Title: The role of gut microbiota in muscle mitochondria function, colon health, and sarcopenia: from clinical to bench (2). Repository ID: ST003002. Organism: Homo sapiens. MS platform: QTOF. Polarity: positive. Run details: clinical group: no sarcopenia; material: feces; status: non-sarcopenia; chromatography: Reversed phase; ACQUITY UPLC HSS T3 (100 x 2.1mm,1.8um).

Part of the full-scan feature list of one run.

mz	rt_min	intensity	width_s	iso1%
256.175	2.38	2.3e3	3	-
425.191	2.38	1.9e3	5	20
231.170	2.39	1.6e4	3	9
72.081	2.40	1.8e3	4	-
200.047	2.43	1.1e4	3	9
154.042	2.43	7.7e3	3	7
279.206	2.43	1.5e3	3	-
430.228	2.44	1.5e3	3	-
271.081	2.45	2.5e3	3	13
293.063	2.46	1.4e3	3	-
144.048	2.48	2.2e4	3	5
192.138	2.48	1.6e3	4	-
187.180	2.49	2.6e3	3	-
295.165	2.49	1.4e3	5	24
262.192	2.51	1.1e4	4	14
238.107	2.51	2.7e3	2	-
281.108	2.52	1.3e3	9	-
101.950	2.53	2.5e3	94	-
264.159	2.55	2.2e3	3	-
120.081	2.55	1.8e3	4	-
263.142	2.55	1.4e3	4	-
265.155	2.56	7.8e3	3	12
209.080	2.58	5.2e3	3	9
435.181	2.59	1.3e3	2	-
245.186	2.60	2.6e4	3	9
86.097	2.60	3.2e3	4	-
319.136	2.61	2.1e3	3	-
305.157	2.66	3.5e4	2	8
300.202	2.66	1.9e4	2	9
283.175	2.66	1.3e4	2	11
421.167	2.66	2.6e3	4	20
321.131	2.67	2.2e3	2	-
295.165	2.69	2.7e3	3	14
460.276	2.69	1.7e3	3	25
435.169	2.72	3.6e3	4	21
201.160	2.72	1.9e3	3	-
444.243	2.74	2.7e3	3	20
265.154	2.74	1.9e3	4	-
281.106	2.74	1.3e3	3	-
245.186	2.76	1.4e4	3	10
114.091	2.76	4.3e3	3	-
144.081	2.79	2.0e5	4	6
161.108	2.79	1.6e4	4	8
556.296	2.79	1.9e3	6	27
143.073	2.79	1.8e3	5	-
716.394	2.79	1.5e3	3	36
578.278	2.80	1.6e3	7	33
117.070	2.80	1.4e3	4	-
298.097	2.81	5.6e3	3	10
573.300	2.82	1.8e3	2	24
435.181	2.82	1.9e3	3	-
130.160	2.82	1.8e3	4	-
314.176	2.84	6.3e4	3	12
245.186	2.84	1.3e4	3	10
521.805	2.87	3.2e3	3	62
532.795	2.87	2.3e3	4	64
360.212	2.87	1.7e3	4	20
221.165	2.87	2.6e3	3	-
344.228	2.88	2.1e4	2	10
349.183	2.88	1.5e4	2	12
327.201	2.88	4.4e3	2	14
365.157	2.89	2.1e3	2	-
479.209	2.90	1.9e3	6	20
291.173	2.91	1.6e3	3	-
234.133	2.92	2.4e3	3	-
435.182	2.93	2.3e3	3	20
207.149	2.93	2.2e3	3	-
254.117	2.93	2.0e3	3	27
162.055	2.95	7.7e3	3	8
263.139	2.95	2.1e3	4	17
208.060	2.96	4.7e3	3	11
230.042	2.96	3.3e3	3	-
266.175	2.97	4.5e3	3	19
245.186	2.99	6.9e3	3	-
467.285	3.00	1.8e3	3	25
237.159	3.01	1.9e3	4	-
110.065	3.04	1.3e4	3	6
185.097	3.04	3.1e3	3	-
113.097	3.04	2.4e3	4	-
82.070	3.04	2.2e3	3	-
223.044	3.04	1.4e3	3	-
352.223	3.05	3.4e3	3	16
265.116	3.05	1.9e3	3	-
435.183	3.05	1.7e3	3	-
287.101	3.05	1.4e3	3	-
229.097	3.07	2.4e3	3	13
388.254	3.07	1.6e4	2	14
371.227	3.07	1.6e3	2	-
194.154	3.07	1.5e3	4	-
393.209	3.08	9.2e3	2	13
328.154	3.08	3.3e3	4	20
409.182	3.08	1.6e3	2	-
279.170	3.11	6.1e3	3	12
225.111	3.12	1.4e3	17	-
227.128	3.12	1.3e3	19	-
167.107	3.15	1.7e3	19	-
377.145	3.17	3.3e3	2	16
342.170	3.18	1.8e4	3	15
266.175	3.18	1.6e3	4	-
252.123	3.19	2.6e3	3	-
